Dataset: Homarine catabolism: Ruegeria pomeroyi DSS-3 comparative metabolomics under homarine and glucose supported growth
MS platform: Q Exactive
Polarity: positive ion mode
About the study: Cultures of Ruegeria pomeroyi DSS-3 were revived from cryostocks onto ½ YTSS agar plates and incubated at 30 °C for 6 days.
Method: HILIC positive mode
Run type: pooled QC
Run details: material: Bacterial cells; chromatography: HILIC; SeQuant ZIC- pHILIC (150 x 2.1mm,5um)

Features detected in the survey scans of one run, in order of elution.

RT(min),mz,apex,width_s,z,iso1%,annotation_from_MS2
11.56,83.061,1.8e6,228,-,-,
11.56,60.045,6.2e5,10,-,-,
11.61,192.024,4.9e5,29,-,-,
11.61,219.097,8.7e5,10,-,-,
11.61,170.042,4.1e5,24,-,-,
11.61,339.077,1.5e5,9,-,-,
11.62,118.065,3.5e5,4,-,-,
11.68,118.065,3.4e5,23,-,-,
11.78,90.055,1.1e6,11,1,4,
11.78,162.076,2.4e5,10,1,8,
11.79,346.009,3.1e5,11,-,-,
11.84,76.040,3.2e5,11,1,3,
11.85,210.037,4.7e5,10,1,8,
11.85,393.119,2.9e5,14,-,-,
11.86,372.190,1.0e6,12,1,1,
11.86,188.055,1.7e5,9,1,9,
11.86,86.061,2.0e5,13,1,6,
11.89,377.145,3.8e6,15,-,-,
11.89,376.142,4.9e5,14,-,-,
11.94,134.045,1.1e6,15,1,5,C4H7NO4 [M+H]+
12.07,159.076,2.2e5,11,-,-,
12.09,276.119,1.0e6,12,1,12,gamma-Glutamylglutamine; C10H17N3O6 [M+H]+
12.09,298.101,1.9e5,10,-,-,
12.10,176.103,3.1e5,12,1,7,
12.11,205.082,2.3e5,10,-,-,
12.18,118.065,3.3e5,26,-,-,
12.22,134.081,2.0e5,11,-,-,
12.28,173.031,2.6e5,10,1,4,
12.33,190.993,2.6e5,9,-,-,
12.42,141.074,8.4e5,1,-,-,
12.42,181.011,3.0e5,2,-,-,
12.42,87.092,2.9e5,2,-,-,
12.42,124.100,2.5e5,2,-,-,
12.42,97.076,1.7e5,2,-,-,
12.43,277.139,4.5e5,11,-,-,
12.66,118.065,3.5e5,18,-,-,
12.69,372.190,3.9e5,12,-,-,
12.71,377.145,1.3e6,13,-,-,
12.71,376.142,1.7e5,14,-,-,
12.72,399.144,1.5e5,18,-,-,
12.77,148.060,3.8e6,1,1,5,glutamic acid; C5H9NO4 [M+H]+
12.77,87.092,1.8e6,1,-,-,
12.77,141.074,1.2e6,1,-,-,
12.77,130.050,1.1e6,1,1,5,
12.77,101.071,8.2e5,1,-,-,
12.77,147.076,8.1e5,1,-,-,
12.77,141.113,7.2e5,1,1,7,
12.77,161.092,6.0e5,1,-,-,
12.77,181.011,5.2e5,1,-,-,
12.77,84.045,5.1e5,1,-,-,
12.77,69.045,4.3e5,1,-,-,
12.77,60.064,4.2e5,1,-,-,
12.77,124.100,3.7e5,1,-,-,
12.77,97.076,3.6e5,1,-,-,
12.77,103.087,3.5e5,1,-,-,
12.77,85.077,2.7e5,1,-,-,
12.77,98.072,2.7e5,1,-,-,
12.77,111.092,2.5e5,1,-,-,
12.77,75.056,2.5e5,1,-,-,
12.77,89.071,2.3e5,1,-,-,
12.77,73.077,2.3e5,1,-,-,
12.77,117.066,2.2e5,1,-,-,
12.77,117.114,2.1e5,1,-,-,
12.77,153.090,1.9e5,1,-,-,
12.77,126.103,1.8e5,1,-,-,
12.77,117.102,1.7e5,1,-,-,
12.77,102.067,1.7e5,1,-,-,
12.77,115.087,1.7e5,1,-,-,
12.77,113.071,1.7e5,1,-,-,
12.77,102.055,1.6e5,1,-,-,
12.77,76.076,1.6e5,1,-,-,
12.77,99.056,1.5e5,1,-,-,
12.82,118.065,3.2e5,5,-,-,
12.85,141.074,1.4e5,1,-,-,
12.90,118.065,3.2e5,4,-,-,
13.02,118.065,3.4e5,10,-,-,
13.10,118.065,3.6e5,10,-,-,
13.28,130.050,2.2e5,1,-,-,
13.28,141.074,1.5e5,1,-,-,
13.36,118.065,3.3e5,7,-,-,
13.39,128.954,3.6e5,55,-,-,
13.53,369.050,2.3e5,13,-,-,
13.55,141.074,4.1e5,1,-,-,
13.55,130.050,2.4e5,1,-,-,
13.55,87.092,2.2e5,1,-,-,
13.57,87.092,1.1e6,1,-,-,
13.57,148.060,7.9e5,1,1,6,C5H10NO4+
13.57,141.074,4.4e5,1,-,-,
13.57,101.071,4.2e5,1,-,-,
13.57,141.113,3.8e5,1,1,6,
13.57,147.076,2.2e5,1,-,-,
13.57,161.092,1.8e5,2,-,-,
13.57,97.076,1.8e5,1,-,-,
13.57,69.045,1.8e5,1,-,-,
13.57,181.011,1.6e5,2,-,-,
13.57,103.087,1.6e5,1,-,-,
13.57,85.077,1.5e5,1,-,-,
13.58,139.018,3.7e5,144,-,-,
13.61,118.065,3.3e5,19,-,-,
13.63,141.074,6.9e5,2,-,-,
